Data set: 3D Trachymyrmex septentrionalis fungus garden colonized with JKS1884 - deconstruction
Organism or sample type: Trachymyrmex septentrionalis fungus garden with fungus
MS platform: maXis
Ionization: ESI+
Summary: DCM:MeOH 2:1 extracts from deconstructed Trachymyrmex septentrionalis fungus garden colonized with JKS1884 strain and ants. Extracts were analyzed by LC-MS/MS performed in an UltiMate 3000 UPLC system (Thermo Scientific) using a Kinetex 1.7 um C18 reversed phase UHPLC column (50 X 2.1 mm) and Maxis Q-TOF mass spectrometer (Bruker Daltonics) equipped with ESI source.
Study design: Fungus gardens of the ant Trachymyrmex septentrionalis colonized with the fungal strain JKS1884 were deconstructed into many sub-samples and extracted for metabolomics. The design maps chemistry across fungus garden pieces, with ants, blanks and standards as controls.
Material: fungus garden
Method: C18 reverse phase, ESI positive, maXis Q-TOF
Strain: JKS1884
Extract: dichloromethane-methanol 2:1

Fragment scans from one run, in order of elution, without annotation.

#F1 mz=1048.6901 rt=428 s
153.0595/5  171.1174/4  195.1360/4  251.1458/5  277.2166/5  377.3279/8  429.1863/6  537.3152/5  554.3146/4  607.3005/5  621.3236/4  758.5110/7  759.5173/5  1048.6868/100

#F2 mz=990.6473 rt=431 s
744.5005/5  745.5002/2  930.6269/2  931.6288/1  990.6476/100

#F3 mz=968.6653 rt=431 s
213.1945/10  255.1685/27  270.2163/24  340.2569/30  346.2588/11  368.2537/100  369.2561/22  453.3073/87  454.3109/22  510.3283/83  511.3297/22  516.3627/10  623.4124/19  722.5163/10

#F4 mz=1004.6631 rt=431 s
758.5156/6  759.5204/2  944.6459/2  945.6464/1  1002.6461/1  1004.6639/100

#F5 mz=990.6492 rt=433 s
156.0296/5  341.2601/2  354.2207/3  369.2534/4  371.2644/2  377.3190/5  378.3274/4  414.2707/3  469.3260/3  470.3217/2  525.3611/3  527.3564/3  744.5176/5  990.6454/100

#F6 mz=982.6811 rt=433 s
213.1959/7  255.1698/20  270.2167/14  340.2586/31  346.2573/17  368.2533/100  369.2563/21  467.3215/94  468.3248/27  516.3636/9  524.3433/84  525.3458/24  637.4275/24  638.4308/8

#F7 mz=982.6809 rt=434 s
213.1964/8  255.1704/19  270.2172/17  340.2588/33  346.2583/14  368.2534/100  369.2567/23  459.3396/8  467.3217/85  468.3264/23  516.3627/8  524.3439/66  525.3461/22  637.4268/18

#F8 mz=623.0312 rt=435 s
289.9445/6  331.9526/11  351.9598/8  393.9705/24  413.9766/16  415.9740/14  455.9872/20  457.9851/7  475.9941/23  477.9879/44  540.0056/100  541.0092/12  558.0173/35  623.0321/89

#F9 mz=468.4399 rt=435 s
102.0929/11  123.1194/3  124.1204/2  184.1707/4  311.2931/84  312.2975/15  313.2936/5  328.3210/15  368.3514/100  369.3549/21  370.3486/4  394.3680/3  466.5378/3  468.4408/42

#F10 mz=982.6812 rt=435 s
213.1937/11  255.1672/26  256.1763/10  270.2155/24  340.2603/31  346.2543/15  347.2591/11  368.2533/81  369.2629/14  467.3238/100  468.3238/31  524.3422/60  525.3372/14  637.4315/20

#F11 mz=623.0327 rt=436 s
289.9440/8  331.9533/14  351.9589/10  393.9690/28  413.9744/12  415.9704/15  455.9857/23  457.9822/7  475.9929/25  477.9883/40  540.0058/100  541.0069/12  558.0156/35  623.0322/90

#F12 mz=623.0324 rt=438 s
289.9439/6  331.9523/10  351.9609/9  393.9692/18  413.9763/13  415.9729/12  455.9868/17  457.9833/6  475.9926/22  477.9892/37  540.0060/99  541.0078/11  558.0165/33  623.0331/100

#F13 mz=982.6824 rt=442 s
213.1951/13  255.1699/25  270.2197/18  340.2598/35  346.2570/17  368.2539/100  369.2584/20  459.3420/9  467.3219/74  468.3254/22  516.3622/9  524.3436/52  525.3498/15  637.4291/9

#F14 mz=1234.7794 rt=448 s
149.1343/6  340.2554/6  355.1989/6  369.2056/6  598.1788/7  758.5580/6  758.6038/18  759.5286/6  799.5286/6  858.6047/6  1190.7565/11  1191.8093/11  1192.7987/6  1234.7783/100

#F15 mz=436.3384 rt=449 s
121.1085/2  125.0973/1  126.0501/2  133.1032/1  152.0728/2  167.1047/2  175.9896/2  201.1760/2  202.1023/2  255.1434/2  280.1871/2  303.2226/2  325.1868/2  436.3394/100

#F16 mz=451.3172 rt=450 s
127.0374/31  136.1261/36  147.1222/23  149.0589/24  150.0657/34  168.0892/25  200.2395/55  254.0231/23  275.2790/39  281.1857/41  284.3435/26  302.1630/27  324.2353/49  451.3117/100

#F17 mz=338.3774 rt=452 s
102.0932/3  168.0290/2  239.1174/2  294.1606/1  336.3589/2  338.3760/100

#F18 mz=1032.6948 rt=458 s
758.5144/5  759.5170/2  760.5198/1  944.6492/1  945.6453/1  1030.6750/1  1032.6948/100

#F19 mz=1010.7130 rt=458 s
213.1945/9  255.1687/25  270.2154/17  340.2580/33  368.2535/100  369.2571/18  374.2871/13  467.3221/81  468.3248/21  487.3730/8  524.3432/70  525.3513/25  544.3930/9  637.4306/19

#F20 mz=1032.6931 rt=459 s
184.0722/1  255.1742/1  339.1834/1  461.2954/1  525.3426/1  610.4307/1  737.4198/1  758.5131/6  759.5170/4  760.5143/1  944.6292/1  945.6359/1  1030.6740/3  1032.6934/100

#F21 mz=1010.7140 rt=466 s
213.1960/13  255.1697/26  270.2167/25  286.2384/11  340.2586/41  368.2527/100  369.2582/24  374.2886/18  467.3220/83  468.3266/30  524.3443/62  525.3427/17  544.3959/11  736.5352/11

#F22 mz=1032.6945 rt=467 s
119.0858/3  229.1483/3  267.2693/3  271.0947/3  282.2818/3  327.2270/5  414.3466/3  425.2050/3  433.2972/4  577.5146/4  758.5110/5  1029.6462/5  1030.7251/3  1032.6949/100

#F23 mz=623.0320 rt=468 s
289.9427/6  331.9532/11  351.9597/8  393.9684/23  413.9754/16  415.9709/13  455.9873/23  457.9836/8  475.9930/22  477.9890/41  540.0054/100  541.0080/10  558.0156/33  623.0315/90

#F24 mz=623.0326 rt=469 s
289.9414/5  331.9546/12  351.9615/9  393.9699/21  413.9783/12  415.9744/15  455.9882/16  457.9839/7  475.9936/24  477.9901/39  540.0065/98  541.0106/11  558.0172/29  623.0339/100

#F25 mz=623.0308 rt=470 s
289.9423/7  331.9542/12  351.9605/9  393.9710/23  413.9778/16  415.9738/15  455.9880/21  457.9838/6  475.9945/25  477.9890/42  540.0079/100  541.0117/13  558.0180/41  623.0338/89

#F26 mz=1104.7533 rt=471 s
249.1103/7  263.1256/10  361.2504/7  541.3552/6  605.3437/7  631.4550/8  665.6343/6  680.6525/12  681.6642/10  682.6328/16  683.6220/12  684.6478/6  758.5076/10  1104.7565/100

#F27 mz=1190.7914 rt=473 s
255.1794/3  368.2491/5  375.0950/3  391.3026/3  599.5198/3  600.5304/3  623.2913/3  623.4085/4  758.5157/4  759.5200/6  806.5721/3  807.6076/3  1188.7793/7  1190.7957/100

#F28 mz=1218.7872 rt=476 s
125.0946/6  184.0719/7  368.2534/6  437.2671/7  449.2906/12  482.2811/5  511.3416/6  616.1630/6  744.4907/7  749.5371/6  763.4016/7  957.6949/5  1155.6392/5  1218.7839/100

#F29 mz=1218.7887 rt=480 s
183.1439/4  247.1170/5  259.1714/4  427.2268/4  467.3197/5  468.3270/11  491.3816/4  511.3632/4  536.6211/5  549.3174/4  739.5302/3  744.4919/13  1216.7609/4  1218.7860/100

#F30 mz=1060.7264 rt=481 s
135.1183/1  531.3681/1  606.6448/1  758.5126/5  759.5121/2  760.5235/1  944.6293/1  945.6423/1  1058.6899/1  1060.7261/100

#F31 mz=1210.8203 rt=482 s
340.2595/22  368.2543/69  369.2583/17  467.3234/100  468.3268/34  524.3428/98  525.3461/36  574.3937/74  575.3959/32  637.4269/43  638.4330/19  687.4762/16  744.4960/25  745.5043/18

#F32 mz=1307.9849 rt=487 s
451.3166/100  452.3202/30  453.3231/5  469.3276/22  470.3317/7  879.6483/8  880.6498/5  881.6556/1

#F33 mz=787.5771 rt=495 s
125.0005/2  138.0919/3  156.1008/2  184.0728/100  185.0759/13  186.0777/3  263.2345/2  275.2354/2  280.2620/11  281.2691/2  290.2459/2  308.2560/2  588.4956/2  784.5800/2

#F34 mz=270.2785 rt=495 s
95.0708/6  97.1039/5  98.0984/14  111.1191/4  146.0730/4  162.1029/5  187.1057/5  201.1128/4  238.2530/5  252.2671/15  253.2727/5  254.2395/4  268.2598/5  270.2776/100

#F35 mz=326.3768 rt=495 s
131.8281/5  148.0177/5  167.1409/8  168.0029/6  193.1216/5  230.2521/6  284.3293/100  285.2802/7  285.3356/11  306.3187/6  310.3159/9  324.3281/29  326.3740/90

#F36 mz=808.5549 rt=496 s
146.9810/100  184.0715/33  201.0353/53  203.0512/32  313.1252/14  346.2688/32  416.3098/32  430.3217/21  599.5055/13  621.4883/20  622.4854/28  745.4755/15  804.5468/15  808.5482/24

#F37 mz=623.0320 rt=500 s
289.9429/8  331.9540/14  351.9587/9  393.9691/20  413.9762/13  415.9714/13  455.9885/19  475.9927/20  477.9899/35  540.0051/100  541.0100/11  558.0155/30  620.7045/8  623.0315/93

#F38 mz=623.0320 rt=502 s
289.9439/7  331.9514/11  351.9598/8  393.9690/19  413.9776/14  415.9721/12  455.9857/19  475.9931/21  477.9889/33  540.0057/100  541.0087/12  558.0159/31  620.7044/8  623.0322/94

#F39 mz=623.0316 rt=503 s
289.9433/9  331.9523/12  351.9597/11  393.9703/26  413.9754/14  415.9705/15  455.9868/22  475.9923/19  477.9887/42  540.0041/100  541.0073/12  558.0150/36  620.7054/9  623.0317/98

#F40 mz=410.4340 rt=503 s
100.1107/2  170.9990/1  189.0162/8  189.0875/1  301.1396/15  352.3922/84  353.3960/26  354.3971/4  392.4299/2  394.4395/100  395.4444/20  408.4214/2  408.4467/4  410.4370/19

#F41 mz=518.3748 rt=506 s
249.0663/7  305.1292/30  306.1330/4  361.1914/100  362.1953/21  363.1987/3  417.2538/37  418.2578/10  473.3173/12  474.3201/5

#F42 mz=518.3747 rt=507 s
173.0392/2  249.0642/7  250.0693/3  270.3134/2  305.1314/33  306.1295/6  324.3221/2  361.1918/100  362.1929/16  363.1959/3  417.2559/37  418.2570/9  473.3180/12  474.3162/3

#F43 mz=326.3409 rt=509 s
97.1040/3  100.0774/4  116.1436/3  140.1060/3  142.1210/2  201.1950/3  266.2813/8  270.3180/3  282.9118/3  284.2935/100  285.2975/34  286.3028/5  324.3268/29  326.3382/60

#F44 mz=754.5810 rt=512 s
109.1022/7  133.1030/6  184.0738/100  191.1769/5  245.2293/9  257.2262/5  274.2535/29  275.2387/15  276.2693/6  290.2455/6  292.2629/6  354.4095/35  355.4164/7  576.4999/9

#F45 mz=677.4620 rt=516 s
142.1264/11  156.1338/25  195.0970/13  200.1638/18  211.0916/23  221.0759/11  239.0935/23  421.2219/26  489.3591/18  505.3506/15  577.5192/10  674.4711/17  675.4620/10  677.4658/100

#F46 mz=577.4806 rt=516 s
111.0818/19  131.0863/19  171.1147/26  195.1317/18  239.2328/19  256.2946/17  268.2907/32  270.3141/33  277.2184/20  296.3315/19  323.3203/24  326.3763/42  493.4149/20  577.4776/100

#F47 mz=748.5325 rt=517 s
107.0866/2  109.0723/2  120.9666/2  184.0724/23  185.0749/2  197.1221/1  496.3227/3  525.3492/3  565.3917/3  576.5023/2  604.5297/2  746.4948/2  746.6487/2  748.5297/100

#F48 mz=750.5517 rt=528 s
147.1187/3  179.1781/3  184.0748/6  191.1449/3  236.1516/3  257.2283/4  274.2530/6  280.2647/6  281.2691/4  536.4788/3  554.4922/4  572.5057/3  747.4979/3  750.5490/100

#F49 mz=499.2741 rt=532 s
137.0574/4  173.1295/4  175.1505/4  203.1443/6  219.1728/26  243.2880/3  268.3024/4  284.3242/9  300.3243/4  496.3829/3  496.5469/11  497.3760/4  497.5532/8  499.2726/100

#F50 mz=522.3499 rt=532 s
161.0948/35  239.2406/81  253.1384/32  256.3043/62  267.2921/40  270.3165/82  282.3079/38  284.3298/32  296.3271/47  365.1675/30  367.4169/35  519.3646/100  520.3677/60  520.5822/89

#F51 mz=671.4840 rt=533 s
209.1150/15  223.1309/14  247.1298/16  335.2202/19  391.2450/13  418.2715/21  431.2766/49  487.3379/17  542.3932/40  543.3969/15  583.3965/100  584.4006/29  653.4807/18  671.4858/26

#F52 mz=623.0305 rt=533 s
289.9437/5  331.9542/10  351.9610/7  393.9714/22  413.9772/15  415.9733/13  455.9893/21  475.9925/19  477.9900/34  540.0071/99  541.0096/11  558.0181/32  620.7056/13  623.0330/100

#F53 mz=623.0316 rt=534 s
289.9433/6  331.9556/9  351.9605/8  393.9706/23  413.9788/14  415.9731/15  455.9877/22  475.9948/22  477.9903/41  540.0065/100  541.0098/11  558.0170/33  620.7042/16  623.0320/96

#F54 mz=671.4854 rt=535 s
207.0982/15  263.1250/6  335.1438/3  337.2708/4  338.2783/3  359.2513/4  416.2491/2  431.2751/3  543.3652/100  544.3697/38  545.3747/6  583.3969/5  653.4699/3  671.4914/5

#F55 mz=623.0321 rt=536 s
289.9429/8  331.9523/12  351.9606/8  393.9701/21  413.9755/11  415.9734/15  455.9857/19  475.9926/19  477.9887/36  540.0036/93  541.0074/12  558.0145/32  620.7009/13  623.0281/100

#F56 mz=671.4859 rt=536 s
207.0977/10  263.1245/12  335.1470/4  337.2708/4  359.2573/4  431.2430/2  449.2526/2  541.3572/2  542.3566/3  543.3653/100  544.3688/29  545.3730/7  583.3992/3  671.4843/4

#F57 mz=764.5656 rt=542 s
184.0762/18  236.1482/20  474.3790/19  480.3605/9  498.3778/25  499.3824/11  500.3952/15  575.5068/15  750.5884/18  760.6016/17  761.5513/9  761.6149/40  762.6254/24  764.5656/100

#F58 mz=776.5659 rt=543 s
184.0731/1  346.2760/1  496.3211/1  776.5652/100

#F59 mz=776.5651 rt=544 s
184.0724/1  346.2673/1  496.3236/1  506.2975/1  596.5001/1  614.5123/1  776.5651/100

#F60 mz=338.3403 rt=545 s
95.0808/3  96.0810/2  109.0924/1  110.0943/4  121.1053/1  152.1407/1  198.1800/2  240.2218/1  296.3365/1  297.3341/1  320.3290/13  336.3214/1  336.3446/2  338.3398/100

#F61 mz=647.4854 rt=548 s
198.0486/13  211.0554/11  223.1278/13  247.1286/11  303.1551/12  313.2720/11  335.2160/15  335.2516/12  407.2723/26  507.3634/10  518.3905/25  559.3921/100  560.3973/32  647.4803/19

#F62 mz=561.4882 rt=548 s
95.0876/6  209.1554/4  219.1729/5  250.2483/5  256.2982/9  262.2527/100  263.2564/14  276.2665/4  279.2347/6  280.2634/13  281.2680/5  284.3283/7  312.3595/8  340.4012/4

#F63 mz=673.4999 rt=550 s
153.0535/14  209.1143/25  211.0574/19  247.1305/15  335.2121/17  391.2419/24  433.2903/50  489.3514/19  543.3664/15  544.4048/32  585.4120/100  586.4141/36  655.4927/15  673.5010/28

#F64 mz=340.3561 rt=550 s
95.0866/1  149.1298/1  309.3257/1  320.3310/1  338.3401/22  340.3554/100

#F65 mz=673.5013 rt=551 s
209.1154/19  223.1279/19  263.1622/32  335.1845/22  391.2468/21  420.2907/19  433.2947/70  489.3598/27  544.4069/54  545.4160/26  585.4177/100  586.4170/44  655.4958/28  673.5049/35

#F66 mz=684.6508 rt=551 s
252.2662/8  264.2668/37  265.2543/16  270.2778/7  282.2777/100  283.2809/21  300.2888/38  301.2914/9  318.2989/7  384.3855/7  648.6274/10  649.6276/5  666.6359/36  667.6396/21

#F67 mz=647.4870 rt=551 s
207.0974/11  211.0536/2  263.1214/12  264.1225/2  286.1404/3  304.1503/3  313.2690/5  335.1459/3  335.2457/2  407.2707/2  449.3190/2  519.3585/100  520.3626/32  521.3646/4

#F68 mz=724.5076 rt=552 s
206.1905/29  439.1989/31  495.2667/24  511.2607/81  512.2635/24  549.3142/38  551.3297/29  567.3224/100  605.3813/47  606.3793/25  623.3901/92  624.3868/27  661.4409/65  679.4450/68

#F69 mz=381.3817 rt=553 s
107.0922/19  113.1350/22  128.0837/23  149.1337/20  155.0827/25  159.1116/19  282.3126/45  293.1404/21  312.3282/33  321.2025/18  324.3533/17  336.3640/25  379.3915/19  381.3808/100

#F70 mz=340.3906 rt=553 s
98.1036/3  126.1325/2  135.1196/3  177.1396/2  184.1774/2  283.0900/2  285.2954/3  297.3308/2  320.3244/3  321.3284/4  323.3437/2  338.2654/2  338.3412/100  340.3936/87

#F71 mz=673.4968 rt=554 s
95.0911/9  111.1255/7  207.0997/22  208.1048/7  239.2344/6  261.2180/5  263.1133/6  545.3895/75  546.3804/29  547.3796/7  573.4803/7  575.4889/9  577.5051/12  671.3762/100

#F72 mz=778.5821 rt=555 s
184.0714/2  496.3199/1  598.5065/1  778.5725/100

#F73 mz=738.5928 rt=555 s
236.1472/35  239.0936/15  259.2417/11  276.2671/100  277.2664/16  300.2912/10  474.3779/58  475.3814/22  498.3765/25  499.3789/9  558.5248/15  735.4926/10  736.5028/9  736.6085/78

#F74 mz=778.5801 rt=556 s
184.0717/3  208.0018/1  348.2825/1  496.3220/1  497.3262/1  706.6379/1  707.6310/1  778.5773/100

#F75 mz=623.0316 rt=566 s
289.9422/7  331.9536/15  353.9550/7  393.9690/25  413.9777/16  415.9709/15  455.9852/19  475.9930/26  477.9871/40  540.0055/100  541.0124/11  558.0188/33  620.7104/32  623.0333/90

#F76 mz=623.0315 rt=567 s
331.9544/8  351.9606/9  393.9698/14  413.9775/12  415.9711/11  455.9891/17  475.9937/21  477.9883/40  540.0067/100  541.0094/12  558.0184/27  559.0232/6  620.7095/28  623.0331/87

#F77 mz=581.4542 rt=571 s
239.2395/7  282.2810/8  284.3237/6  296.3329/10  297.3362/6  298.3080/5  300.3258/21  301.2138/42  302.2185/16  303.2301/17  324.3646/16  578.5386/5  578.6226/100  579.6279/75

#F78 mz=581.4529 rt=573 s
95.0893/7  264.2680/8  268.3000/7  282.2764/10  282.3174/5  295.2949/6  300.2877/9  300.3290/13  301.2108/28  303.2264/14  324.3527/6  352.3880/7  578.6206/100  579.6346/58

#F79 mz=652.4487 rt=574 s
383.1426/20  439.1985/53  440.2032/18  495.2667/100  496.2677/37  497.2824/12  551.3304/74  552.3311/20  607.3812/38  608.3766/10  648.7387/19  649.7343/63  650.6939/10  650.7485/25

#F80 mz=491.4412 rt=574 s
121.0979/5  123.1222/3  124.0461/4  150.0918/3  191.1021/3  191.1379/3  282.3037/3  326.3793/4  336.8070/4  488.4973/3  488.8856/3  489.3193/5  489.4252/14  491.4411/100

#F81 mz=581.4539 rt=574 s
270.3132/6  282.2796/18  282.3215/10  283.2835/5  284.3348/5  296.3314/9  300.2892/8  300.3254/26  301.2107/18  324.3647/6  562.5829/5  562.6224/5  578.6277/100  579.6300/78

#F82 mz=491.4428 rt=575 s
97.1019/3  154.0925/3  171.1138/2  242.2509/3  242.2874/7  243.2899/2  265.1845/4  270.3080/3  336.8258/3  352.8232/4  421.3298/2  489.3526/3  489.4298/15  491.4445/100

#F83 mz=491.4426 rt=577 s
133.0636/7  145.0905/7  163.1451/6  191.1083/13  193.1088/7  226.8970/7  242.3052/6  243.2852/7  254.2776/10  303.2926/7  349.3729/6  424.4244/6  489.4273/20  491.4421/100

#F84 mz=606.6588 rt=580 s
95.0826/2  267.2658/4  268.2711/3  284.3393/3  296.3377/5  298.3141/3  323.3325/11  340.3909/5  352.3772/2  412.4759/2  512.2950/2  590.6266/4  604.6631/5  606.6553/100

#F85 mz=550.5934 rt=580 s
95.0849/15  110.1008/10  267.2679/100  268.2754/25  269.2713/11  270.3181/25  282.3147/18  284.3300/40  296.3302/96  297.3317/15  298.3549/14  534.5941/22  548.5811/41  548.6153/40

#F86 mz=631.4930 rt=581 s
324.2119/2  362.1865/4  363.1931/1  418.2505/25  419.2557/4  474.3133/100  475.3176/29  476.3165/6  530.3754/65  531.3784/18  532.3817/4  586.4377/30  587.4415/14  588.4450/2

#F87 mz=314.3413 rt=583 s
142.1559/4  156.1750/5  184.2041/5  198.2179/11  212.2335/5  226.2535/11  244.2620/8  254.2846/5  268.2971/10  282.3144/100  283.3187/36  284.3271/4  312.3625/8  314.3390/18

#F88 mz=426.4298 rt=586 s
96.0840/9  189.0155/5  256.3041/6  282.3158/11  296.2928/26  298.3124/25  300.3285/9  314.3055/8  324.3579/7  338.3796/7  368.3863/8  424.4194/9  424.4868/100  426.4319/11

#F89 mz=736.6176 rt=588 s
144.1012/13  236.1483/53  237.1561/8  377.3153/60  378.3215/15  393.3131/12  456.3644/17  474.3742/100  475.3792/25  476.3816/10  480.3625/11  498.3759/29  499.3773/18  734.5945/13

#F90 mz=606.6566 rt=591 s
116.0740/3  140.1396/3  256.2561/3  267.2643/10  282.3077/3  284.3547/3  296.3256/3  323.3239/6  324.2132/3  340.4031/3  479.2545/4  604.4178/3  604.6651/7  606.6617/100

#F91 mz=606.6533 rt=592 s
191.1070/3  237.1134/3  267.2731/4  282.3081/3  284.3227/3  323.3327/9  324.3279/3  340.3825/3  352.3883/3  353.4018/4  479.2707/5  604.6537/3  604.6840/3  606.6541/100
